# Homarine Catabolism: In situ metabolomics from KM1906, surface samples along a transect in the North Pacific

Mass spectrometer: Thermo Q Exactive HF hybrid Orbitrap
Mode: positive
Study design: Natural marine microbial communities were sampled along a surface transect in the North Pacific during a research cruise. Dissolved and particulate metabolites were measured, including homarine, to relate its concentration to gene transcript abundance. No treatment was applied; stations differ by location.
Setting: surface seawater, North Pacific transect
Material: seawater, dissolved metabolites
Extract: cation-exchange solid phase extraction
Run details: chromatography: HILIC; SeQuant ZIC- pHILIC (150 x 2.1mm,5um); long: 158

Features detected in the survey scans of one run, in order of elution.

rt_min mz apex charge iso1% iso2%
2.46 359.243 7.6e4 - - -
2.46 111.056 7.4e4 - - -
2.46 85.052 4.9e4 - - -
2.46 124.040 3.9e4 - - -
2.46 84.081 2.5e4 - - -
2.46 144.081 2.5e4 - - -
2.46 227.330 2.3e4 - - -
2.46 68.050 2.2e4 - - -
2.46 73.040 2.0e4 - - -
2.46 416.374 2.0e4 - - -
2.46 160.023 1.6e4 - - -
2.46 170.154 1.6e4 - - -
2.46 164.107 1.5e4 - - -
2.48 170.071 7.5e4 - - -
2.48 91.051 3.7e4 - - -
2.48 250.051 3.7e4 - - -
2.48 138.066 3.6e4 - - -
2.48 143.107 2.0e4 - - -
2.48 193.102 1.5e4 - - -
2.49 315.191 3.7e4 - - -
2.49 243.055 2.2e4 - - -
2.49 239.128 2.1e4 - - -
2.49 208.935 2.1e4 - - -
2.49 131.163 2.1e4 - - -
2.49 234.134 2.1e4 - - -
2.49 104.107 1.9e4 - - -
2.49 202.107 1.6e4 - - -
2.49 213.094 1.5e4 - - -
2.51 158.081 5.1e4 - - -
2.51 355.935 5.0e4 - - -
2.51 149.014 3.9e4 - - -
2.51 72.045 2.9e4 - - -
2.51 202.975 2.6e4 - - -
2.51 75.094 1.9e4 - - -
2.51 243.207 1.8e4 - - -
2.51 398.994 1.8e4 - - -
2.51 109.065 1.7e4 - - -
2.53 156.991 2.2e4 - - -
2.53 233.915 2.2e4 - - -
2.53 401.887 2.0e4 - - -
2.53 140.082 1.9e4 - - -
2.53 128.144 1.6e4 - - -
2.54 399.891 1.9e4 - - -
2.54 89.060 1.8e4 - - -
2.54 278.212 1.6e4 - - -
2.56 192.096 3.9e4 - - -
2.56 135.055 3.8e4 - - -
2.56 162.033 2.9e4 - - -
2.56 186.149 1.5e4 - - -
2.57 186.185 2.2e4 - - -
2.57 134.097 1.9e4 - - -
2.57 151.012 1.5e4 - - -
2.59 340.349 1.9e4 - - -
2.59 84.045 1.9e4 - - -
2.60 163.039 6.6e4 - - -
2.60 198.066 3.4e4 - - -
2.60 185.154 2.1e4 - - -
2.60 240.919 1.8e4 - - -
2.60 261.144 1.6e4 - - -
2.62 123.056 7.6e4 - - -
2.62 358.235 2.2e4 - - -
2.62 117.066 1.9e4 - - -
2.62 148.035 1.9e4 - - -
2.62 150.091 1.6e4 - - -
2.62 153.128 1.5e4 - - -
2.63 88.051 2.6e4 - - -
2.63 208.181 2.3e4 - - -
2.63 60.058 1.6e4 - - -
2.65 84.056 5.1e4 - - -
2.65 109.076 2.5e4 - - -
2.65 264.160 2.1e4 - - -
2.65 227.325 2.0e4 - - -
2.65 297.042 2.0e4 - - -
2.65 460.270 1.7e4 - - -
2.65 140.082 1.6e4 - - -
2.65 218.212 1.5e4 - - -
2.66 124.097 2.4e4 - - -
2.66 73.066 2.4e4 - - -
2.66 149.117 2.0e4 - - -
2.66 97.051 2.0e4 - - -
2.66 230.085 1.5e4 - - -
2.68 438.380 1.9e4 - - -
2.68 108.045 1.7e4 - - -
2.68 115.087 1.5e4 - - -
2.71 117.103 2.4e4 - - -
2.71 185.173 2.0e4 - - -
2.71 143.082 1.7e4 - - -
2.71 191.053 1.6e4 - - -
2.71 154.123 1.6e4 - - -
2.71 104.037 1.5e4 - - -
2.73 339.088 3.0e4 - - -
2.73 314.148 2.1e4 - - -
2.73 183.149 2.0e4 - - -
2.73 185.117 1.9e4 - - -
2.73 284.295 1.7e4 - - -
2.73 181.015 1.7e4 - - -
2.73 112.112 1.5e4 - - -
2.74 119.061 7.3e4 - - -
2.74 115.051 1.8e4 - - -
2.74 155.082 1.5e4 - - -
2.74 273.254 1.5e4 - - -
2.76 160.023 1.5e4 - - -
2.76 275.176 1.5e4 - - -
2.78 93.070 1.7e4 - - -
2.78 382.131 1.5e4 - - -
2.81 105.070 1.7e4 - - -
2.81 153.066 1.6e4 - - -
2.81 306.181 1.5e4 - - -
2.84 116.053 2.7e4 - - -
2.84 138.092 1.8e4 - - -
2.84 183.169 1.7e4 - - -
2.85 69.045 4.6e4 - - -
2.85 149.014 1.7e4 - - -
2.87 160.133 2.1e4 - - -
2.87 288.113 1.9e4 - - -
2.88 155.045 4.0e4 - - -
2.88 123.056 3.0e4 - - -
2.88 131.090 1.7e4 - - -
2.90 264.160 1.5e4 - - -
2.91 399.891 2.1e4 - - -
2.91 104.107 1.6e4 - - -
2.93 137.035 2.5e4 - - -
2.93 316.188 1.7e4 - - -
2.93 416.374 1.6e4 - - -
2.93 437.346 1.5e4 - - -
2.95 216.066 7.8e4 - - -
2.95 318.028 3.5e4 - - -
2.95 84.058 3.0e4 - - -
2.95 273.254 1.9e4 - - -
2.95 209.154 1.5e4 - - -
2.96 191.013 2.1e4 - - -
2.96 399.395 1.7e4 - - -
2.96 389.090 1.6e4 - - -
2.98 153.057 1.9e4 - - -
2.98 460.270 1.8e4 - - -
2.99 150.128 1.8e4 - - -
2.99 148.097 1.8e4 - - -
2.99 218.212 1.7e4 - - -
2.99 349.005 1.6e4 - - -
3.01 145.986 1.8e4 - - -
3.02 124.112 2.2e4 - - -
3.02 176.043 1.7e4 - - -
3.04 142.004 1.6e4 - - -
3.05 284.295 1.6e4 - - -
3.07 156.066 1.8e4 - - -
3.09 241.004 1.6e4 - - -
3.09 359.205 1.5e4 - - -
3.10 322.910 1.7e4 - - -
3.10 246.243 1.5e4 - - -
3.12 101.080 1.6e4 - - -
3.13 71.069 2.2e4 - - -
3.13 227.320 1.6e4 - - -
3.13 153.128 1.6e4 - - -
3.15 209.154 1.6e4 - - -
3.17 239.128 2.1e4 - - -
3.17 141.091 2.0e4 - - -
3.17 126.075 1.9e4 - - -
3.17 85.052 1.8e4 - - -
3.17 237.066 1.7e4 - - -
3.17 160.023 1.6e4 - - -
3.18 100.040 2.1e4 - - -
3.18 521.359 1.9e4 - - -
3.18 167.082 1.8e4 - - -
3.18 384.146 1.6e4 - - -
3.20 156.045 2.3e4 - - -
3.20 180.102 1.8e4 - - -
3.20 416.374 1.5e4 - - -
3.20 172.133 1.5e4 - - -
3.21 160.133 1.9e4 - - -
3.21 164.107 1.8e4 - - -
3.21 297.042 1.7e4 - - -
3.21 322.910 1.6e4 - - -
3.21 142.004 1.5e4 - - -
3.23 198.149 1.9e4 - - -
3.23 356.280 1.5e4 - - -
3.24 131.163 2.1e4 - - -
3.26 482.406 1.9e4 - - -
3.26 334.311 1.5e4 - - -
3.28 186.066 3.0e4 - - -
3.28 71.050 1.6e4 - - -
3.29 113.071 3.1e4 - - -
3.29 153.066 2.2e4 - - -
3.31 198.113 1.5e4 - - -
3.31 212.165 1.5e4 - - -
3.32 105.045 3.7e4 - - -
3.34 148.051 1.8e4 - - -
3.35 289.249 2.2e4 - - -
3.35 162.985 1.5e4 - - -
3.35 138.091 1.5e4 - - -
3.37 151.050 2.1e4 - - -
3.37 126.128 1.9e4 - - -
3.37 200.968 1.5e4 - - -
3.39 432.239 1.6e4 - - -
3.40 158.081 1.9e4 - - -
3.40 149.117 1.7e4 - - -
3.40 234.134 1.6e4 - - -
3.40 115.076 1.5e4 - - -
3.42 171.102 2.3e4 - - -
3.42 113.060 2.0e4 - - -
3.42 128.082 1.7e4 - - -
3.42 171.055 1.7e4 - - -
3.43 438.380 1.8e4 - - -
3.45 357.099 2.2e4 - - -
3.45 399.395 2.1e4 - - -
3.45 521.359 1.7e4 - - -
3.45 194.998 1.6e4 - - -
3.45 198.066 1.6e4 - - -
3.45 148.035 1.5e4 - - -
3.46 73.040 1.5e4 - - -
3.50 150.055 6.5e4 - - -
3.50 126.055 2.7e4 - - -
3.50 185.092 2.2e4 - - -
3.50 268.155 1.7e4 - - -
3.50 182.118 1.6e4 - - -
3.51 152.034 2.9e4 - - -
3.51 278.903 2.7e4 - - -
3.51 123.027 2.5e4 - - -
3.51 228.123 1.5e4 - - -
3.53 105.034 2.1e4 - - -
3.53 227.316 1.7e4 - - -
3.53 149.117 1.5e4 - - -
3.54 126.075 1.5e4 - - -
3.56 150.113 6.0e4 - - -
3.56 278.212 1.8e4 - - -
3.57 356.280 1.6e4 - - -
3.57 438.380 1.6e4 - - -
3.59 297.042 1.6e4 - - -
3.60 191.164 2.7e4 - - -
3.60 366.373 1.8e4 - - -
3.60 255.076 1.8e4 - - -
3.60 168.946 1.5e4 - - -
3.62 69.045 5.8e4 - - -
3.62 110.072 4.4e4 - - -
3.62 111.067 3.4e4 - - -
3.62 162.066 2.6e4 - - -
3.62 105.070 2.3e4 - - -
3.62 218.212 1.9e4 - - -
3.62 184.133 1.5e4 - - -
3.62 358.234 1.5e4 - - -
3.64 96.056 6.7e4 - - -
3.64 166.050 5.2e4 - - -
3.64 85.051 4.9e4 - - -
3.64 107.061 4.2e4 - - -
3.64 164.034 3.4e4 - - -
3.64 106.066 3.0e4 - - -
3.64 144.081 2.9e4 - - -
3.64 215.045 2.4e4 - - -
3.64 136.062 2.1e4 - - -
3.64 97.051 1.9e4 - - -
3.64 126.078 1.9e4 - - -
3.64 108.045 1.8e4 - - -
3.64 159.022 1.8e4 - - -
3.64 126.128 1.7e4 - - -
3.64 150.128 1.7e4 - - -
3.64 271.275 1.6e4 - - -
3.65 141.066 2.2e4 - - -
3.65 125.082 2.2e4 - - -
3.65 122.072 1.7e4 - - -
3.65 259.170 1.7e4 - - -
3.67 428.276 2.0e4 - - -
3.67 145.097 2.0e4 - - -
3.67 314.148 1.8e4 - - -
3.67 227.201 1.6e4 - - -
3.68 236.952 2.6e4 - - -
3.68 324.217 2.6e4 - - -
3.68 134.097 1.9e4 - - -
3.68 233.186 1.9e4 - - -
3.68 264.160 1.8e4 - - -
3.68 203.045 1.5e4 - - -
3.70 126.066 2.6e4 - - -
3.70 75.094 2.2e4 - - -
3.70 101.080 1.8e4 - - -
3.70 170.154 1.7e4 - - -
3.70 251.223 1.6e4 - - -
3.70 127.112 1.6e4 - - -
3.70 315.002 1.6e4 - - -
3.70 261.144 1.6e4 - - -
3.71 96.056 4.8e4 - - -
3.71 216.096 3.8e4 - - -
3.71 190.964 3.1e4 - - -
3.71 366.052 2.9e4 - - -
3.71 246.134 2.5e4 - - -
3.71 89.060 1.9e4 - - -
3.71 401.888 1.9e4 - - -
3.71 355.935 1.9e4 - - -
3.71 143.107 1.6e4 - - -
3.73 420.332 3.6e4 - - -
3.73 84.045 2.4e4 - - -
3.73 382.877 2.2e4 - - -
3.73 227.316 2.1e4 - - -
3.73 493.328 2.1e4 - - -
3.73 148.039 2.0e4 - - -
3.73 273.976 2.0e4 - - -
3.73 111.044 2.0e4 - - -
3.73 165.139 1.7e4 - - -
3.73 460.270 1.6e4 - - -
3.74 121.040 5.3e4 - - -
3.74 188.966 3.5e4 - - -
3.74 411.109 2.1e4 - - -
3.74 104.107 1.9e4 - - -
3.74 217.061 1.9e4 - - -
3.74 415.212 1.5e4 - - -
3.76 127.050 2.3e4 - - -
3.76 149.117 1.6e4 - - -
3.76 154.123 1.5e4 - - -
3.77 159.999 4.7e4 - - -
3.77 142.004 1.9e4 - - -
3.77 138.091 1.6e4 - - -
3.77 316.285 1.5e4 - - -
3.79 177.066 3.6e4 - - -
3.79 99.068 3.5e4 - - -
3.79 93.045 3.4e4 - - -
3.79 227.312 2.1e4 - - -
3.79 202.032 1.9e4 - - -
3.79 128.144 1.8e4 - - -
3.79 133.064 1.7e4 - - -
3.79 258.280 1.6e4 - - -
3.79 230.085 1.5e4 - - -
3.81 175.050 4.1e4 - - -
3.81 216.160 1.8e4 - - -
3.82 117.042 2.4e4 - - -
3.82 399.891 2.0e4 - - -
3.82 140.082 1.9e4 - - -
3.82 275.278 1.6e4 - - -
3.82 234.134 1.5e4 - - -
3.84 161.005 7.5e4 - - -
3.84 261.121 5.8e4 - - -
3.84 119.061 2.3e4 - - -
3.84 124.112 2.1e4 - - -
3.84 126.128 2.1e4 - - -
3.84 147.081 2.0e4 - - -
3.84 185.117 1.5e4 - - -
3.85 136.039 4.3e4 - - -
3.85 160.097 2.5e4 - - -
3.85 288.113 1.9e4 - - -
3.85 132.121 1.7e4 - - -
3.85 143.082 1.6e4 - - -
3.85 237.066 1.5e4 - - -
3.87 125.037 3.7e4 - - -
3.87 150.128 1.6e4 - - -
3.88 165.066 4.9e4 - - -
3.88 304.248 2.2e4 - - -
3.88 158.081 2.2e4 - - -
3.88 521.359 2.1e4 - - -
3.88 709.515 2.0e4 - - -
3.88 173.129 1.7e4 - - -
3.88 340.349 1.5e4 - - -
3.90 243.207 2.2e4 - - -
3.90 111.081 1.9e4 - - -
3.90 126.075 1.9e4 - - -
3.90 200.128 1.7e4 - - -
3.90 165.139 1.7e4 - - -
3.90 438.380 1.7e4 - - -
3.90 139.075 1.5e4 - - -
3.91 230.248 6.4e4 - - -
3.91 322.910 2.4e4 - - -
3.91 202.217 1.6e4 - - -
3.93 416.374 2.2e4 - - -
3.93 143.107 2.1e4 - - -
3.93 208.170 2.1e4 - - -
3.93 374.020 1.7e4 - - -
3.93 209.102 1.6e4 - - -
3.93 288.254 1.6e4 - - -
3.93 149.014 1.5e4 - - -
3.93 148.035 1.5e4 - - -
3.94 182.118 3.3e4 - - -
3.94 154.086 2.2e4 - - -
3.94 183.102 2.2e4 - - -
3.94 126.055 2.1e4 - - -
3.96 209.013 2.0e4 - - -
3.96 304.176 1.8e4 - - -
3.96 191.045 1.5e4 - - -
3.97 162.055 5.6e4 - - -
3.97 474.894 3.7e4 - - -
3.97 126.092 1.8e4 - - -
3.97 230.065 1.6e4 - - -
3.99 244.264 2.9e4 - - -
3.99 137.107 2.3e4 - - -
3.99 141.091 2.0e4 - - -
3.99 166.080 1.8e4 - - -
3.99 189.149 1.6e4 - - -
3.99 212.165 1.5e4 - - -
3.99 230.085 1.5e4 - - -
4.01 84.081 1.7e4 - - -
4.01 340.349 1.6e4 - - -
4.01 217.180 1.5e4 - - -
4.01 278.203 1.5e4 - - -
4.04 338.056 4.3e4 - - -
4.04 186.953 2.9e4 - - -
4.04 383.114 2.7e4 - - -
4.04 186.149 1.7e4 - - -
4.04 130.065 1.6e4 - - -
4.05 146.081 5.6e4 - - -
4.05 469.939 2.3e4 - - -
4.05 302.306 1.8e4 - - -
4.05 126.075 1.8e4 - - -
4.05 194.998 1.5e4 - - -
4.05 121.101 1.5e4 - - -
4.08 126.055 2.6e4 - - -
4.08 193.095 2.4e4 - - -
